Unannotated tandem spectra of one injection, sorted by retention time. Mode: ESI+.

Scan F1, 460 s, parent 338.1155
251.0875  23
277.1036  19
318.2121  13
338.1166  100

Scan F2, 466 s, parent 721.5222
337.1119  1
718.5145  1
719.4580  1
719.5131  1
721.5223  100

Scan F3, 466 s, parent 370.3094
81.0711  5
161.0682  4
207.0565  4
324.3321  41
325.3331  11
370.3090  100

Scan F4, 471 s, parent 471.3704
95.0864  1
189.1273  1
251.0543  1
307.1163  3
311.1986  1
363.1841  1
367.3063  1
383.3394  5
425.3466  2
426.3547  1
453.3432  12
454.3506  5
469.3106  2
469.3504  3
471.3743  100

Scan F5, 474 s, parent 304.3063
80.0513  25
304.3059  100

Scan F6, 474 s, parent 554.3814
89.0607  2
117.0952  2
133.0845  1
141.1679  1
177.1110  1
327.2007  1
331.2163  1
337.1086  1
371.2442  1
389.2638  1
436.3309  1
485.2587  1
504.3395  1
505.3467  1
551.3264  2
551.3803  6
551.8721  2
552.3793  2
554.3835  100

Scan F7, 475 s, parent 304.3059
80.0507  21
207.0603  2
304.3056  100

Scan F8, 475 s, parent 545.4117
117.0945  1
263.0837  1
337.1104  3
338.1100  1
359.2154  1
389.2566  1
447.3043  1
542.3567  1
543.3520  1
543.3976  1
545.4113  100

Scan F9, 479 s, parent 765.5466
133.0883  1
337.1113  5
338.1129  1
449.3108  34
450.3129  10
451.3183  2
762.4794  1
762.5324  1
763.3829  1
763.5251  3
764.0240  1
765.5473  100

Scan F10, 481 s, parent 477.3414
119.0874  4
251.0515  24
252.0534  3
307.0646  3
307.1124  15
363.1805  17
416.3582  4
417.2922  4
474.3369  8
475.3131  15
477.3419  100

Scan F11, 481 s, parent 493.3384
89.0625  4
133.0876  4
283.1770  5
337.2142  3
339.2300  3
363.1891  3
439.2033  6
440.2061  4
441.2260  3
449.3094  30
450.3172  13
451.3112  3
467.3189  3
490.3266  4
491.3397  21
493.3365  100

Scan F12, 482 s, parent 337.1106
335.1879  11
337.1104  100

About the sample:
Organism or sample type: Homo sapiens
Acquired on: impact
Method: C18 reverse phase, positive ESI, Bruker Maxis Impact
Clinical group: type 1 diabetes
Material: feces
Extract: methanol-water (1:1)
Data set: SEED Grants - - Fecal
